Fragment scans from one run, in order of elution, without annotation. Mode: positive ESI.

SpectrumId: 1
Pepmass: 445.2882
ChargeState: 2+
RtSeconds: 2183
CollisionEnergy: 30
peaks:
  73.029: 8
  80.055: 14
  87.045: 17
  89.061: 100
  91.594: 9
  102.068: 20
  124.081: 17
  131.070: 7
  133.086: 90
  139.112: 13
  177.112: 25
  203.128: 45
  204.132: 8
  359.030: 8

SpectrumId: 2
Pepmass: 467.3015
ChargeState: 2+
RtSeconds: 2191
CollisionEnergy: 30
peaks:
  73.029: 10
  80.056: 8
  87.045: 11
  89.060: 100
  91.595: 5
  102.068: 11
  124.081: 7
  133.086: 75
  146.093: 5
  149.118: 5
  155.099: 6
  177.112: 31
  199.126: 11
  221.139: 9

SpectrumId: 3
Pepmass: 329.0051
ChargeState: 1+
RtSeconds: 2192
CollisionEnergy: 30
peaks:
  98.985: 100
  159.042: 8
  174.993: 8
  176.989: 4
  184.970: 11
  227.016: 5

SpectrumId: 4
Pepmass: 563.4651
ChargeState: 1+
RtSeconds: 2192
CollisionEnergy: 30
peaks:
  89.060: 75
  133.086: 64
  492.076: 53
  508.946: 48
  510.956: 46
  563.463: 100

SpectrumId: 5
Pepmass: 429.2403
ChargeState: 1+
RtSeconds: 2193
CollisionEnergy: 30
peaks:
  50.156: 12
  51.053: 12
  55.258: 13
  69.531: 16
  82.708: 15
  91.594: 100
  106.563: 20
  120.506: 16
  160.250: 16
  327.079: 24

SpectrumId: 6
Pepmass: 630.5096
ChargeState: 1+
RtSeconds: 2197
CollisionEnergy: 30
peaks:
  69.070: 59
  81.070: 52
  83.086: 52
  95.086: 62
  97.102: 46
  105.070: 70
  121.101: 85
  131.086: 51
  147.117: 100
  173.133: 48
  229.196: 98
  355.721: 44
  367.285: 75
  610.298: 48

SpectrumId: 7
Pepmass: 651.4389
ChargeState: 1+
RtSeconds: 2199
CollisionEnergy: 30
peaks:
  133.086: 100
  138.137: 65
  177.112: 76
  208.069: 79
  354.728: 80
  394.200: 86
  575.670: 87

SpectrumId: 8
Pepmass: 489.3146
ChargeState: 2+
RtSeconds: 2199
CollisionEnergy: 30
peaks:
  73.029: 12
  80.055: 11
  87.045: 14
  89.061: 100
  91.590: 5
  91.595: 8
  102.068: 13
  124.081: 8
  133.086: 83
  134.090: 6
  146.094: 5
  149.118: 7
  155.099: 6
  177.113: 30

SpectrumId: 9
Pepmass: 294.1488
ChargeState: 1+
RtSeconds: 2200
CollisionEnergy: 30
peaks:
  55.935: 18
  90.948: 51
  96.922: 47
  101.060: 15
  127.073: 16
  130.979: 100
  132.995: 20
  139.073: 46
  148.990: 73
  149.024: 14
  151.073: 16
  165.993: 34
  191.037: 30
  235.171: 15

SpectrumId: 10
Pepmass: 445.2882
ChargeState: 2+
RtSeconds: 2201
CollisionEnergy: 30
peaks:
  71.086: 12
  73.029: 13
  80.056: 15
  87.045: 11
  89.061: 100
  102.068: 9
  124.081: 10
  133.086: 95
  139.112: 13
  149.117: 8
  155.100: 8
  177.112: 32
  203.128: 62
  359.029: 10

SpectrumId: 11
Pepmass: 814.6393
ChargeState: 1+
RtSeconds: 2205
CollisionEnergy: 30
peaks:
  67.055: 19
  81.071: 9
  109.102: 31
  127.993: 7
  173.118: 11
  184.074: 100
  188.119: 8
  347.250: 10
  400.378: 9
  467.374: 17

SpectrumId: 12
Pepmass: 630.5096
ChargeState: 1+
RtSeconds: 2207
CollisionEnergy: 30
peaks:
  67.055: 59
  69.071: 100
  81.071: 52
  95.086: 50
  105.070: 59
  109.102: 49
  121.102: 61
  140.967: 47
  147.118: 62
  159.118: 82
  230.198: 72
  368.290: 65
  477.946: 52
  605.550: 71

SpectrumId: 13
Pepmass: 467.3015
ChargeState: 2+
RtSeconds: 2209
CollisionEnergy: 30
peaks:
  73.029: 9
  80.055: 10
  87.045: 12
  89.061: 100
  91.592: 20
  102.068: 11
  124.081: 7
  133.086: 82
  134.090: 6
  146.094: 5
  149.118: 8
  155.100: 5
  177.113: 24
  221.139: 9

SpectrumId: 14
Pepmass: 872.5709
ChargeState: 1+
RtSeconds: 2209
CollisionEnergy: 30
peaks:
  81.070: 42
  86.097: 81
  89.061: 31
  107.086: 38
  109.102: 100
  176.889: 31
  504.345: 84
  505.350: 39
  506.361: 87
  588.295: 61
  605.546: 49
  618.480: 38
  767.488: 56
  826.578: 45

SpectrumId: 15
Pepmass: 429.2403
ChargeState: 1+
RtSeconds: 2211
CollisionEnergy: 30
peaks:
  87.993: 36
  132.923: 47
  327.077: 100
  369.828: 51

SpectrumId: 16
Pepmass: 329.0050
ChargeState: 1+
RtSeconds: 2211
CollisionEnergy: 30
peaks:
  98.985: 100
  159.042: 9
  174.992: 8
  184.969: 11

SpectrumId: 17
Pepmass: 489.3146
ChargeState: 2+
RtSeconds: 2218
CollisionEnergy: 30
peaks:
  73.029: 11
  73.066: 6
  80.055: 13
  87.045: 16
  89.061: 100
  91.592: 19
  102.068: 18
  124.081: 13
  131.071: 7
  133.086: 82
  155.099: 9
  177.113: 35
  221.139: 8
  327.254: 7

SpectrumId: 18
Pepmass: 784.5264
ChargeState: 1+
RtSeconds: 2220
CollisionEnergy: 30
peaks:
  70.982: 40
  81.071: 52
  160.067: 53
  168.886: 49
  179.983: 86
  184.073: 100
  185.799: 44
  227.942: 50
  258.730: 50
  351.015: 54
  487.861: 48
  554.309: 59

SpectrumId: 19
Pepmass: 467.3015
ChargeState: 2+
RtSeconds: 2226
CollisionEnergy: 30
peaks:
  73.029: 10
  80.055: 12
  87.045: 18
  89.061: 100
  91.593: 24
  102.068: 12
  124.081: 8
  131.070: 6
  133.086: 80
  149.117: 7
  155.099: 8
  177.112: 30
  283.175: 6
  367.653: 5

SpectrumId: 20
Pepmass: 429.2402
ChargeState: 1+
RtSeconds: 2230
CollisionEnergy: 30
peaks:
  52.427: 12
  58.943: 13
  60.271: 14
  77.584: 12
  90.977: 19
  91.592: 100
  130.252: 16
  131.435: 16
  137.269: 18
  141.544: 17
  152.766: 16
  179.324: 19
  197.709: 16

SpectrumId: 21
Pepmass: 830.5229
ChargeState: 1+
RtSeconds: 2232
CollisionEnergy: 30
peaks:
  194.925: 22
  197.985: 56
  215.994: 28
  254.010: 22
  321.166: 23
  339.222: 29
  446.239: 24
  457.205: 30
  459.220: 39
  475.217: 25
  477.229: 100
  576.842: 22
  742.482: 27
  784.515: 35

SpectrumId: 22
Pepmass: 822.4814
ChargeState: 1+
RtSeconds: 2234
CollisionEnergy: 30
peaks:
  67.991: 12
  97.104: 13
  124.881: 13
  216.162: 13
  217.937: 15
  328.378: 14
  332.095: 15
  341.656: 16
  592.931: 16
  822.481: 100

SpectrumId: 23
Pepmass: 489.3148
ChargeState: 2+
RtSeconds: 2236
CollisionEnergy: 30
peaks:
  73.029: 8
  80.055: 12
  87.045: 16
  89.061: 100
  91.595: 9
  102.068: 16
  124.081: 8
  131.070: 7
  133.086: 82
  149.118: 7
  155.099: 8
  177.113: 33
  283.176: 6
  586.371: 6

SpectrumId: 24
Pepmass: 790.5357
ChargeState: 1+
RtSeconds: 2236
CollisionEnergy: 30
peaks:
  86.097: 8
  124.938: 4
  167.980: 14
  184.074: 100
  185.077: 18
  185.991: 6
  186.079: 5
  329.242: 4
  441.238: 8
  506.261: 7
  605.549: 5
  790.534: 30

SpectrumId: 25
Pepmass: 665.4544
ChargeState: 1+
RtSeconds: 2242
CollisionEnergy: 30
peaks:
  58.244: 14
  60.825: 17
  66.376: 15
  91.593: 100
  98.114: 17
  202.828: 21
  209.650: 17
  241.322: 18
  247.422: 19
  254.032: 19

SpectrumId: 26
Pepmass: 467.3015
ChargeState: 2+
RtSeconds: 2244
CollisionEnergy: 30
peaks:
  73.029: 9
  80.055: 11
  87.045: 12
  89.061: 100
  91.590: 10
  91.596: 8
  102.068: 10
  124.081: 8
  131.071: 6
  133.086: 84
  134.090: 9
  149.118: 8
  155.100: 11
  177.112: 26

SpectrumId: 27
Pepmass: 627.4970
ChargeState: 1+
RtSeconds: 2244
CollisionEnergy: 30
peaks:
  67.055: 53
  69.071: 58
  81.070: 47
  83.086: 49
  95.086: 54
  109.101: 70
  119.086: 49
  133.102: 55
  145.101: 100
  159.118: 60
  187.148: 98
  386.838: 47
  452.234: 47
  504.465: 52

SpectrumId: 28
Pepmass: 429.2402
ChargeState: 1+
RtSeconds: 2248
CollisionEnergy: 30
peaks:
  72.865: 11
  78.100: 11
  79.633: 13
  91.111: 12
  91.592: 100
  126.270: 13
  191.430: 13
  305.498: 13
  327.082: 15

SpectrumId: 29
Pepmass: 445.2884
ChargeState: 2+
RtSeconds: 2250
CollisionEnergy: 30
peaks:
  71.086: 12
  87.045: 9
  89.061: 100
  91.591: 11
  91.596: 7
  102.068: 16
  107.071: 6
  133.086: 80
  139.112: 8
  146.094: 6
  177.113: 22
  203.128: 38
  214.974: 6
  283.175: 6

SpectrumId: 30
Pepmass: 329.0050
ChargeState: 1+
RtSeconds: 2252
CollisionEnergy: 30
peaks:
  98.985: 100
  159.042: 10
  174.992: 10
  184.969: 12

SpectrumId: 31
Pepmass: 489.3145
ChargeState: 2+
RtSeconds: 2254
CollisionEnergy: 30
peaks:
  73.029: 10
  80.056: 10
  87.045: 17
  89.060: 100
  91.591: 6
  102.068: 16
  124.081: 7
  133.086: 84
  149.118: 10
  155.099: 10
  177.113: 30
  199.127: 6
  221.140: 8
  327.253: 9

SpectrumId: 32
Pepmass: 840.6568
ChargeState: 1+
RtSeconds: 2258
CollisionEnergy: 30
peaks:
  65.888: 29
  81.071: 44
  86.002: 33
  109.102: 100
  118.838: 29
  122.940: 32
  184.075: 47
  205.980: 37
  206.014: 33
  227.129: 36
  717.665: 36
  741.544: 38

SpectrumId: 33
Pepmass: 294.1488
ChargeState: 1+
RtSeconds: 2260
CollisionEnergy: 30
peaks:
  72.938: 14
  90.949: 48
  96.922: 35
  102.948: 16
  127.073: 16
  130.979: 100
  139.073: 27
  147.982: 12
  148.990: 71
  163.977: 15
  165.992: 24
  169.084: 11
  191.037: 19
  208.041: 13

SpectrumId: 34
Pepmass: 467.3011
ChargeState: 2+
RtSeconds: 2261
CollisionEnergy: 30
peaks:
  73.029: 13
  73.065: 5
  80.055: 13
  87.045: 14
  89.061: 100
  91.595: 15
  102.068: 17
  107.071: 6
  124.081: 9
  133.086: 92
  146.094: 7
  155.100: 8
  177.112: 31
  221.138: 10

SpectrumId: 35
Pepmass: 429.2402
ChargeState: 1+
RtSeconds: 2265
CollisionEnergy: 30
peaks:
  78.896: 57
  132.052: 84
  157.162: 56
  174.910: 70
  327.077: 100
  367.341: 78

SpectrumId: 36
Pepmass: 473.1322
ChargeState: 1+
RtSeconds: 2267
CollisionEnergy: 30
peaks:
  69.904: 73
  204.772: 94
  232.854: 82
  246.899: 100
  400.858: 87
  473.129: 98

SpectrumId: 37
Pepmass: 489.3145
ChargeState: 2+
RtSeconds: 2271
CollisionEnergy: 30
peaks:
  73.029: 11
  80.055: 13
  87.045: 21
  89.061: 100
  91.594: 12
  102.068: 19
  124.081: 16
  133.086: 87
  146.094: 10
  149.117: 10
  155.099: 9
  177.112: 26
  221.138: 7
  327.255: 6

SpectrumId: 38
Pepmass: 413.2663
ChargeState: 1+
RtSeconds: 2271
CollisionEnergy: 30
peaks:
  85.120: 13
  85.868: 13
  178.163: 13
  226.967: 26
  251.003: 72
  269.013: 100
  287.022: 16
  311.060: 35

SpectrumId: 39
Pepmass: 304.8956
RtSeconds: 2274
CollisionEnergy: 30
peaks:
  69.071: 31
  111.117: 100
  112.121: 12
  199.170: 6

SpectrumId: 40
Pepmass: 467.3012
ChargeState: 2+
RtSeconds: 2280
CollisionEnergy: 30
peaks:
  73.029: 13
  80.055: 13
  87.045: 12
  89.060: 100
  91.590: 11
  91.596: 14
  102.068: 14
  107.070: 6
  124.081: 8
  133.086: 90
  134.090: 5
  155.100: 15
  177.112: 27
  221.139: 6

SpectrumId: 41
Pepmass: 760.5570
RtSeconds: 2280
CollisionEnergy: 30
peaks:
  91.058: 35
  95.086: 26
  167.055: 33
  184.074: 100
  241.189: 25
  299.063: 49
  359.029: 31
  361.025: 23
  398.307: 28
  452.000: 27
  482.377: 28
  532.563: 28
  580.351: 24
  619.570: 34

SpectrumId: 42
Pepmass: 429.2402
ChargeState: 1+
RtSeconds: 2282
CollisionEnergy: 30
peaks:
  61.947: 62
  184.113: 80
  327.079: 100
  372.836: 84

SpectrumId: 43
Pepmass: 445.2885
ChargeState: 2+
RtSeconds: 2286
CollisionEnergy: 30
peaks:
  69.071: 7
  73.029: 8
  80.055: 6
  87.045: 16
  89.060: 100
  91.592: 17
  102.068: 12
  107.071: 9
  124.081: 9
  133.086: 72
  177.112: 34
  199.124: 7
  203.128: 38
  359.029: 9

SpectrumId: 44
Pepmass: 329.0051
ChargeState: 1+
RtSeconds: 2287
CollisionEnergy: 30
peaks:
  98.985: 100
  159.041: 12
  174.992: 10
  184.969: 11

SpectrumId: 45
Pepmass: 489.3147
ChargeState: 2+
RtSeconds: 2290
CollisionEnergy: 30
peaks:
  73.029: 6
  80.055: 6
  87.045: 17
  89.061: 100
  91.590: 13
  91.596: 10
  102.068: 11
  107.071: 6
  124.081: 8
  133.086: 74
  134.090: 6
  177.112: 27
  221.139: 9
  327.254: 11

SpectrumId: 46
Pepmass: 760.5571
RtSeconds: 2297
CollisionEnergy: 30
peaks:
  67.055: 42
  95.086: 53
  97.102: 42
  109.102: 59
  121.101: 38
  167.056: 39
  184.074: 100
  225.044: 35
  278.101: 30
  299.062: 52
  370.760: 33
  619.564: 90
  620.574: 41
  753.638: 31

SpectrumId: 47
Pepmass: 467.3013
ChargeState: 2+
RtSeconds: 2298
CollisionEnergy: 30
peaks:
  73.029: 9
  80.055: 9
  87.045: 18
  89.060: 100
  91.591: 7
  102.068: 13
  107.071: 8
  124.081: 8
  131.071: 5
  133.086: 78
  142.092: 6
  149.117: 5
  155.099: 9
  177.113: 29

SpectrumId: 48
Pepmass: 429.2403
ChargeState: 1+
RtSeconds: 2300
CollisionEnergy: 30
peaks:
  56.035: 14
  56.612: 15
  68.530: 14
  70.342: 14
  72.388: 14
  89.006: 14
  91.591: 100
  134.181: 18
  343.757: 18

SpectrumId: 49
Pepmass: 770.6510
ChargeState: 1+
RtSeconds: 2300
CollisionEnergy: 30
peaks:
  57.071: 37
  67.055: 32
  69.071: 45
  81.070: 46
  90.963: 30
  95.086: 51
  109.102: 90
  147.838: 34
  219.128: 36
  439.340: 100
  452.998: 34
  453.356: 38
  458.304: 31
  549.488: 75

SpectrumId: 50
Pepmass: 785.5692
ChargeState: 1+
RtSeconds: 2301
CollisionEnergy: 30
peaks:
  149.961: 16
  183.085: 17
  184.074: 100
  242.303: 16
  396.689: 17
  505.324: 23
  506.808: 20
  743.216: 18
  780.521: 23

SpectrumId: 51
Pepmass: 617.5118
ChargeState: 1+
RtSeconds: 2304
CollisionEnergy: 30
peaks:
  76.031: 13
  119.851: 15
  130.057: 16
  313.277: 21
  444.393: 17
  617.506: 100

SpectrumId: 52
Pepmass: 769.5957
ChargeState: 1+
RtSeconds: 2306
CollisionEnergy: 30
peaks:
  109.102: 43
  121.136: 29
  288.999: 34
  549.486: 44
  584.591: 35
  640.483: 31
  769.592: 100

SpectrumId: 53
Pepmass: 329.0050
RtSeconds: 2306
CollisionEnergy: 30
peaks:
  98.985: 100
  159.042: 8
  174.993: 10
  176.990: 5
  184.970: 15
  227.017: 5

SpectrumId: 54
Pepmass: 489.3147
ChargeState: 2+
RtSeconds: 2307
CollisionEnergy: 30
peaks:
  73.029: 15
  80.055: 9
  87.045: 17
  89.061: 100
  91.589: 12
  91.595: 18
  102.068: 14
  124.081: 8
  133.086: 83
  146.095: 7
  149.117: 13
  177.113: 32
  327.253: 11
  346.954: 7

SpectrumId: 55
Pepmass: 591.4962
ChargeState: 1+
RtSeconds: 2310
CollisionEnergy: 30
peaks:
  50.520: 20
  52.507: 21
  54.613: 20
  78.617: 21
  84.422: 21
  86.435: 20
  91.589: 52
  91.595: 100
  125.537: 23
  142.372: 21
  174.124: 22
  186.353: 20
  221.140: 25
  591.491: 98

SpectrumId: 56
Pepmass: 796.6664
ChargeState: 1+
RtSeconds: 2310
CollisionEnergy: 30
peaks:
  67.055: 100
  88.040: 52
  95.086: 62
  109.102: 86
  133.948: 45
  142.889: 45
  179.864: 47
  183.932: 51
  285.769: 52
  512.744: 56
  518.513: 63
  575.501: 59

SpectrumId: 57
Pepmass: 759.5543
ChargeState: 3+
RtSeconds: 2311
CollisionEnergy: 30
peaks:
  184.073: 79
  225.044: 34
  239.095: 44
  299.062: 100
  300.062: 73
  359.028: 39
  360.031: 30
  416.042: 27
  535.973: 25
  759.564: 88
  952.844: 24
  1137.191: 25
  1319.215: 29
  1370.807: 31

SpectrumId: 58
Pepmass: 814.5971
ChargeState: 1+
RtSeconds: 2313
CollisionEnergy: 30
peaks:
  57.579: 24
  58.255: 23
  91.590: 46
  91.596: 100
  109.102: 39

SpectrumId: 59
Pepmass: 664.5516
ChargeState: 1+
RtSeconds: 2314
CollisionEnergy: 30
peaks:
  64.012: 28
  81.071: 59
  82.963: 29
  106.953: 28
  199.245: 31
  365.268: 100
  367.287: 51
  454.300: 32
  538.182: 33

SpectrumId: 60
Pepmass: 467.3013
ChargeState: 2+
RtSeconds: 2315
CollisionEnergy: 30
peaks:
  73.029: 9
  80.055: 14
  87.045: 16
  89.060: 100
  102.068: 9
  107.071: 8
  124.082: 10
  133.086: 66
  149.117: 5
  155.100: 8
  177.112: 25
  221.140: 7
  561.234: 5
  579.647: 5

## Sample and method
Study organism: Reticulitermes speratus
MS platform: Q Exactive
Sample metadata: organism: Reticulitermes speratus; isolate: WMC_MT552; tissue: Worker midgut content
Repository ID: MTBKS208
